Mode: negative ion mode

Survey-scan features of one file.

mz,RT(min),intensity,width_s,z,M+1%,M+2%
137.011,0.57,5.3e1,26,-,-,-
114.988,0.71,3.0e2,5,-,-,-
516.898,0.71,2.4e2,3,1,49,50
386.940,0.71,2.2e2,3,-,-,-
115.991,0.71,5.7e1,5,-,-,-
745.844,0.71,5.4e1,4,-,-,-
272.958,0.72,8.1e2,5,-,-,-
500.920,0.72,4.1e2,3,-,-,-
288.938,0.72,3.2e2,4,-,-,-
502.919,0.72,3.0e2,3,-,-,-
273.962,0.72,2.9e2,4,-,-,-
501.921,0.72,2.4e2,3,-,-,-
402.919,0.72,2.2e2,3,1,43,36
174.957,0.72,1.9e2,5,-,-,-
387.942,0.72,1.1e2,4,-,-,-
630.875,0.72,1.1e2,3,1,57,95
504.915,0.72,1.0e2,3,-,-,-
728.882,0.72,8.6e1,3,-,-,-
746.859,0.72,6.9e1,3,-,-,-
290.939,0.72,6.0e1,4,-,-,-
275.960,0.72,5.1e1,3,-,-,-
732.876,0.72,5.0e1,2,-,-,-
616.898,0.73,1.5e2,3,1,63,-
614.904,0.73,1.3e2,3,-,-,-
388.943,0.73,1.2e2,3,-,-,-
532.876,0.73,6.8e1,3,-,-,-
116.987,0.73,6.1e1,5,-,-,-
158.977,0.76,7.6e2,6,-,-,-
412.864,0.76,2.3e2,2,-,-,-
160.979,0.76,1.7e2,6,-,-,-
159.981,0.76,1.6e2,6,-,-,-
243.942,0.76,1.6e2,2,-,-,-
326.903,0.77,6.7e2,2,-,-,-
494.824,0.77,1.4e2,2,-,-,-
804.648,0.77,1.3e2,3,-,-,-
215.046,0.77,8.2e1,2,-,-,-
145.935,0.77,6.6e1,3,-,-,-
296.882,0.78,1.4e3,3,-,-,-
380.844,0.78,1.2e3,3,-,-,-
548.766,0.78,1.0e3,2,-,-,-
464.805,0.78,9.6e2,3,-,-,-
632.728,0.78,8.1e2,2,-,-,-
800.652,0.78,7.1e2,2,-,-,-
716.690,0.78,6.9e2,2,-,-,-
550.768,0.78,5.1e2,2,-,-,-
884.615,0.78,4.8e2,2,-,-,-
802.650,0.78,4.7e2,2,-,-,-
212.922,0.78,4.6e2,3,-,-,-
718.691,0.78,4.4e2,2,-,-,-
634.726,0.78,4.3e2,2,-,-,-
382.845,0.78,3.9e2,2,-,-,-
298.884,0.78,3.7e2,3,-,-,-
968.572,0.78,3.4e2,2,-,-,-
1136.495,0.78,2.6e2,2,-,-,-
280.910,0.78,1.2e2,3,-,-,-
1180.475,0.78,1.1e2,3,-,-,-
297.890,0.78,7.1e1,2,-,-,-
190.929,0.78,5.2e1,3,-,-,-
112.986,0.79,1.5e2,4,-,-,-
806.607,0.79,9.9e2,2,-,-,-
808.606,0.79,7.3e2,2,-,-,-
470.763,0.79,6.6e2,3,-,-,-
638.686,0.79,6.5e2,2,-,-,-
976.530,0.79,4.0e2,3,-,-,-
728.608,0.79,3.9e2,3,-,-,-
556.723,0.79,2.6e2,3,-,-,-
1148.421,0.79,2.1e2,2,-,-,-
1234.374,0.79,1.8e2,2,-,-,-
978.529,0.79,1.8e2,3,-,-,-
1154.389,0.79,1.3e2,2,-,-,-
128.958,0.80,2.7e3,3,-,-,-
644.650,0.80,4.5e2,2,-,-,-
130.959,0.80,2.4e2,4,-,-,-
902.497,0.80,2.1e2,2,-,-,-
129.965,0.80,6.7e1,4,-,-,-
622.705,0.80,6.3e1,3,-,-,-
1424.265,0.80,6.2e1,2,-,-,-
1380.348,0.80,6.1e1,3,-,-,-
424.989,0.81,5.0e1,3,-,-,-
131.081,0.82,2.1e2,3,-,-,-
104.034,0.83,7.5e2,2,-,-,-
173.104,0.83,6.6e2,3,-,-,-
131.046,0.83,4.3e2,2,-,-,-
132.030,0.84,8.2e2,2,-,-,-
333.059,0.84,1.7e2,3,-,-,-
127.051,0.84,1.7e2,2,-,-,-
162.938,0.85,2.4e3,2,-,-,-
245.045,0.85,3.0e2,5,-,-,-
115.004,0.85,5.4e1,2,-,-,-
195.052,0.85,1.4e2,3,-,-,-
399.827,0.85,1.4e2,3,-,-,-
263.895,0.85,8.2e1,3,-,-,-
570.739,0.85,8.0e1,2,-,-,-
500.776,0.85,7.7e1,2,-,-,-
437.779,0.85,7.4e1,2,-,-,-
336.818,0.85,6.9e1,5,-,-,-
333.858,0.85,6.3e1,4,-,-,-
146.045,0.86,1.0e2,3,-,-,-
703.958,0.86,6.6e1,4,-,-,-
102.055,0.86,4.9e1,3,-,-,-
